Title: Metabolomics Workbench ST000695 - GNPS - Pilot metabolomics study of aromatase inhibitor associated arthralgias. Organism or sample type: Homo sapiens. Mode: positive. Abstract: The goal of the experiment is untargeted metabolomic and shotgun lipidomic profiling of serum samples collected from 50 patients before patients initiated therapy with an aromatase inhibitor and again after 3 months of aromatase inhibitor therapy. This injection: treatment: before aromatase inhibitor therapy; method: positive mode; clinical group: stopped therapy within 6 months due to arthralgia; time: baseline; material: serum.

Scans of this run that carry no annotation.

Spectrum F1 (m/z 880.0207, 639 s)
msms = [
    (576.508, 3),
    (577.517, 17),
    (578.522, 61),
    (579.526, 100),
    (580.529, 81),
    (581.539, 4),
    (582.545, 3),
    (603.534, 6),
    (604.539, 31),
    (605.542, 66),
    (606.545, 58),
    (862.784, 6),
    (876.984, 2)
]

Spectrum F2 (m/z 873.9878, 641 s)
msms = [
    (339.289, 6),
    (573.464, 7),
    (573.491, 7),
    (574.481, 14),
    (574.501, 8),
    (574.592, 71),
    (575.501, 53),
    (576.505, 100),
    (576.616, 13),
    (577.516, 21),
    (578.518, 27),
    (599.506, 35),
    (600.504, 76),
    (600.573, 6),
    (600.609, 18),
    (601.515, 23),
    (602.517, 24),
    (602.545, 6),
    (838.712, 8),
    (856.742, 38),
    (856.827, 14),
    (856.854, 24)
]

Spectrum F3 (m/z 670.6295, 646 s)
msms = [
    (161.132, 2),
    (162.136, 3),
    (176.151, 2),
    (190.170, 2),
    (258.222, 2),
    (259.241, 4),
    (260.237, 2),
    (274.260, 3),
    (369.350, 15),
    (370.356, 53),
    (371.359, 100),
    (372.363, 74),
    (373.366, 22),
    (653.503, 3),
    (653.599, 4),
    (670.634, 59)
]

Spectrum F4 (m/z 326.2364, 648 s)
msms = [
    (59.055, 12),
    (59.058, 4),
    (76.042, 12),
    (81.075, 6),
    (95.084, 5),
    (117.088, 4),
    (121.098, 6),
    (131.090, 10),
    (135.116, 7),
    (149.134, 8),
    (175.130, 3),
    (181.876, 6),
    (183.103, 5),
    (189.163, 12),
    (215.179, 12),
    (240.162, 20),
    (251.196, 15),
    (251.210, 4),
    (308.223, 23),
    (308.239, 6),
    (309.235, 60),
    (326.233, 100)
]

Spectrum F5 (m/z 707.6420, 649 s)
msms = [
    (59.063, 30),
    (121.101, 1),
    (149.134, 1),
    (184.074, 1),
    (195.039, 1),
    (243.207, 1),
    (243.226, 1),
    (257.229, 1),
    (369.355, 13),
    (629.277, 1),
    (707.645, 100)
]

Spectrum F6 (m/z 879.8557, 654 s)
msms = [
    (577.521, 50),
    (578.523, 90),
    (579.536, 52),
    (580.539, 91),
    (605.552, 51),
    (606.555, 100),
    (862.792, 3),
    (876.995, 3)
]

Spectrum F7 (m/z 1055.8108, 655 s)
msms = [
    (116.969, 5),
    (195.037, 84),
    (579.543, 7),
    (580.540, 5),
    (866.821, 5),
    (867.794, 2),
    (867.843, 3),
    (871.770, 17),
    (873.779, 10),
    (1008.015, 2),
    (1020.001, 2),
    (1037.977, 3),
    (1038.029, 3),
    (1038.761, 3),
    (1055.820, 100)
]

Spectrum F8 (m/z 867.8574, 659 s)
msms = [
    (579.534, 74),
    (580.537, 100)
]

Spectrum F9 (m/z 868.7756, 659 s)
msms = [
    (579.536, 28),
    (580.539, 93),
    (581.542, 100)
]

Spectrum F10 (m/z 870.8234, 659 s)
msms = [
    (575.514, 1),
    (579.534, 6),
    (580.538, 16),
    (581.543, 38),
    (582.546, 47),
    (583.548, 25),
    (597.478, 1),
    (750.582, 1),
    (853.719, 1),
    (870.833, 100)
]

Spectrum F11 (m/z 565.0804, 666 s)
msms = [
    (116.970, 3),
    (195.036, 26),
    (268.951, 4),
    (310.996, 5),
    (329.008, 12),
    (371.055, 100),
    (565.085, 9)
]

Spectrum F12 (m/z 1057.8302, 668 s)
msms = [
    (116.967, 2),
    (195.035, 58),
    (237.082, 1),
    (505.265, 1),
    (577.526, 7),
    (579.547, 2),
    (605.515, 2),
    (605.548, 24),
    (607.547, 5),
    (607.571, 15),
    (633.566, 4),
    (633.595, 6),
    (634.586, 2),
    (661.604, 5),
    (758.726, 2),
    (871.766, 1),
    (899.818, 2),
    (911.774, 2),
    (1040.020, 10),
    (1040.948, 3),
    (1040.984, 3),
    (1057.832, 100)
]

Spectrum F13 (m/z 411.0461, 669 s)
msms = [
    (195.036, 10),
    (217.018, 100),
    (411.046, 21)
]

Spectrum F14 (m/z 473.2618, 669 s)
msms = [
    (59.063, 19),
    (116.969, 9),
    (134.980, 3),
    (152.989, 1),
    (195.036, 57),
    (237.083, 59),
    (279.093, 13),
    (388.200, 1),
    (473.264, 100)
]

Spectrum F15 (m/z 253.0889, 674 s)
msms = [
    (59.063, 38),
    (88.938, 2),
    (114.953, 2),
    (116.968, 70),
    (134.978, 6),
    (152.988, 3),
    (195.036, 100),
    (253.090, 12)
]

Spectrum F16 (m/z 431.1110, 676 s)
msms = [
    (116.968, 14),
    (134.978, 3),
    (195.036, 60),
    (237.084, 100),
    (431.113, 9)
]

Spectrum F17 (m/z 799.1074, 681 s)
msms = [
    (217.018, 56),
    (393.032, 2),
    (411.047, 100),
    (587.066, 4),
    (605.073, 33),
    (799.102, 15)
]

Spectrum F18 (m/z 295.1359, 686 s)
msms = [
    (116.968, 47),
    (134.979, 6),
    (195.037, 82),
    (237.084, 100)
]

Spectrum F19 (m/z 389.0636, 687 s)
msms = [
    (116.968, 27),
    (134.978, 4),
    (195.036, 100),
    (371.055, 21),
    (389.065, 7)
]

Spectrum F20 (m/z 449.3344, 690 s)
msms = [
    (59.064, 100),
    (116.971, 10),
    (195.036, 56),
    (196.035, 8),
    (197.043, 12),
    (217.018, 9),
    (232.992, 17),
    (237.082, 9),
    (254.091, 10),
    (254.971, 26),
    (255.065, 17),
    (255.093, 19),
    (255.166, 7),
    (318.987, 9),
    (369.299, 10),
    (373.062, 9),
    (388.942, 15),
    (389.004, 9),
    (389.225, 11),
    (406.975, 15),
    (431.234, 8),
    (432.206, 8)
]

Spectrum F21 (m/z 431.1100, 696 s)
msms = [
    (116.968, 15),
    (134.978, 3),
    (195.036, 66),
    (237.083, 100),
    (431.113, 9)
]

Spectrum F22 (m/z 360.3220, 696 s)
msms = [
    (85.030, 8),
    (105.035, 18),
    (127.039, 7),
    (133.103, 3),
    (145.050, 11),
    (163.076, 63),
    (171.103, 2),
    (189.168, 3),
    (217.012, 3),
    (218.018, 3),
    (238.992, 3),
    (249.181, 3),
    (306.215, 4),
    (318.971, 5),
    (324.216, 16),
    (325.109, 12),
    (325.228, 5),
    (342.231, 15),
    (343.100, 6),
    (343.153, 12),
    (343.288, 5),
    (360.326, 100)
]

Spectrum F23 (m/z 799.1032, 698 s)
msms = [
    (217.018, 55),
    (393.033, 2),
    (411.047, 100),
    (587.064, 5),
    (605.077, 31),
    (799.102, 15)
]

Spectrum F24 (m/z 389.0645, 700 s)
msms = [
    (116.968, 26),
    (134.979, 4),
    (195.036, 100),
    (371.054, 20),
    (389.065, 7)
]

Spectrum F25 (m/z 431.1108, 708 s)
msms = [
    (116.968, 14),
    (134.978, 3),
    (195.036, 70),
    (237.083, 100),
    (431.112, 10)
]

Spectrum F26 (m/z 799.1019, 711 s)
msms = [
    (217.018, 60),
    (393.036, 3),
    (411.046, 100),
    (587.063, 4),
    (605.076, 29),
    (799.101, 16)
]

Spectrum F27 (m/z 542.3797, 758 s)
msms = [
    (101.062, 46),
    (195.036, 16),
    (195.048, 4),
    (196.977, 4),
    (207.002, 5),
    (217.144, 7),
    (225.006, 25),
    (235.029, 13),
    (240.999, 10),
    (243.018, 8),
    (253.037, 14),
    (348.155, 5),
    (374.975, 3),
    (406.215, 7),
    (422.183, 9),
    (438.181, 20),
    (482.218, 6),
    (495.305, 4),
    (507.337, 100),
    (524.362, 8),
    (525.358, 74),
    (525.495, 14)
]

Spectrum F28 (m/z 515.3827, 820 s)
msms = [
    (59.063, 16),
    (100.113, 3),
    (101.117, 2),
    (116.966, 5),
    (195.037, 29),
    (217.019, 19),
    (237.082, 32),
    (239.000, 36),
    (239.090, 6),
    (259.069, 3),
    (321.014, 7),
    (321.195, 2),
    (321.242, 10),
    (345.056, 5),
    (416.214, 9),
    (433.021, 3),
    (455.012, 88),
    (455.076, 4),
    (455.227, 21),
    (457.103, 17),
    (498.454, 5),
    (515.386, 100)
]

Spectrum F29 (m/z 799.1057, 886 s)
msms = [
    (217.018, 57),
    (393.035, 3),
    (411.046, 100),
    (587.061, 4),
    (605.075, 33),
    (799.102, 16)
]

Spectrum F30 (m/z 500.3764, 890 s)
msms = [
    (59.052, 8),
    (117.090, 6),
    (175.132, 7),
    (195.034, 2),
    (233.172, 5),
    (233.183, 2),
    (291.219, 4),
    (349.269, 1),
    (374.962, 3),
    (380.184, 2),
    (406.219, 3),
    (438.161, 2),
    (438.182, 2),
    (440.135, 3),
    (440.163, 2),
    (441.974, 2),
    (483.353, 49),
    (483.445, 4),
    (500.380, 100)
]

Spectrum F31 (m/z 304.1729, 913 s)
msms = [
    (69.035, 8),
    (98.976, 2),
    (111.118, 3),
    (113.060, 100),
    (199.171, 5),
    (262.978, 4),
    (286.168, 5),
    (287.147, 17),
    (287.216, 3),
    (304.177, 23)
]

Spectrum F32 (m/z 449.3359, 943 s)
msms = [
    (59.063, 62),
    (116.970, 7),
    (195.036, 29),
    (196.035, 4),
    (197.042, 7),
    (217.018, 5),
    (232.993, 9),
    (239.002, 4),
    (254.093, 4),
    (254.978, 9),
    (255.093, 8),
    (255.122, 4),
    (345.004, 4),
    (369.300, 3),
    (386.193, 3),
    (387.096, 4),
    (389.163, 3),
    (391.238, 3),
    (405.032, 4),
    (414.287, 7),
    (432.307, 8),
    (449.340, 100)
]

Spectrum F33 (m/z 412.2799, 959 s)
msms = [
    (59.051, 4),
    (59.061, 2),
    (87.045, 4),
    (116.968, 3),
    (117.092, 3),
    (148.888, 3),
    (175.133, 4),
    (195.035, 10),
    (196.039, 4),
    (217.018, 92),
    (218.021, 96),
    (232.982, 14),
    (250.994, 3),
    (274.933, 3),
    (293.005, 15),
    (310.977, 12),
    (352.043, 9),
    (367.269, 3),
    (371.166, 4),
    (395.263, 28),
    (395.381, 3),
    (412.274, 100)
]

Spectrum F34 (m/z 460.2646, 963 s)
msms = [
    (119.085, 21),
    (135.078, 3),
    (195.037, 3),
    (252.129, 4),
    (266.173, 12),
    (281.139, 3),
    (363.312, 13),
    (378.182, 4),
    (400.202, 100),
    (415.212, 32),
    (422.182, 10),
    (424.168, 3),
    (425.315, 3),
    (425.348, 4),
    (442.240, 2),
    (443.280, 11),
    (460.269, 99)
]

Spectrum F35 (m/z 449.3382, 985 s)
msms = [
    (59.063, 68),
    (116.968, 5),
    (195.035, 29),
    (196.037, 9),
    (197.044, 7),
    (213.109, 2),
    (217.021, 7),
    (232.990, 11),
    (239.004, 5),
    (254.095, 8),
    (254.972, 15),
    (255.062, 7),
    (255.094, 10),
    (272.982, 7),
    (344.999, 4),
    (361.036, 2),
    (368.348, 6),
    (369.297, 6),
    (373.053, 6),
    (391.070, 16),
    (432.247, 3),
    (449.337, 100)
]

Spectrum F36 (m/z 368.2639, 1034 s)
msms = [
    (59.052, 4),
    (59.061, 3),
    (87.045, 4),
    (101.061, 51),
    (102.097, 3),
    (117.092, 4),
    (149.024, 5),
    (159.100, 2),
    (174.011, 3),
    (186.995, 3),
    (195.037, 2),
    (217.143, 4),
    (221.968, 4),
    (264.029, 4),
    (293.227, 4),
    (307.981, 17),
    (308.017, 6),
    (315.195, 5),
    (333.212, 9),
    (333.280, 9),
    (350.190, 4),
    (351.237, 100)
]

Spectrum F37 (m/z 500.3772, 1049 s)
msms = [
    (59.052, 4),
    (117.094, 5),
    (175.132, 6),
    (192.981, 1),
    (233.172, 5),
    (392.986, 3),
    (438.174, 6),
    (440.158, 4),
    (440.310, 2),
    (483.354, 46),
    (483.446, 3),
    (500.378, 100)
]

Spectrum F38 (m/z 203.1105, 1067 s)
msms = [
    (61.930, 9),
    (82.999, 71),
    (89.935, 3),
    (101.009, 100),
    (101.952, 5),
    (102.954, 20),
    (111.004, 6),
    (117.978, 7),
    (119.018, 12),
    (120.941, 9),
    (120.966, 12),
    (130.961, 5),
    (138.950, 3),
    (143.019, 25),
    (143.055, 50),
    (148.946, 4),
    (161.028, 8),
    (161.067, 25),
    (161.968, 52),
    (162.005, 5),
    (179.978, 4),
    (203.110, 20)
]
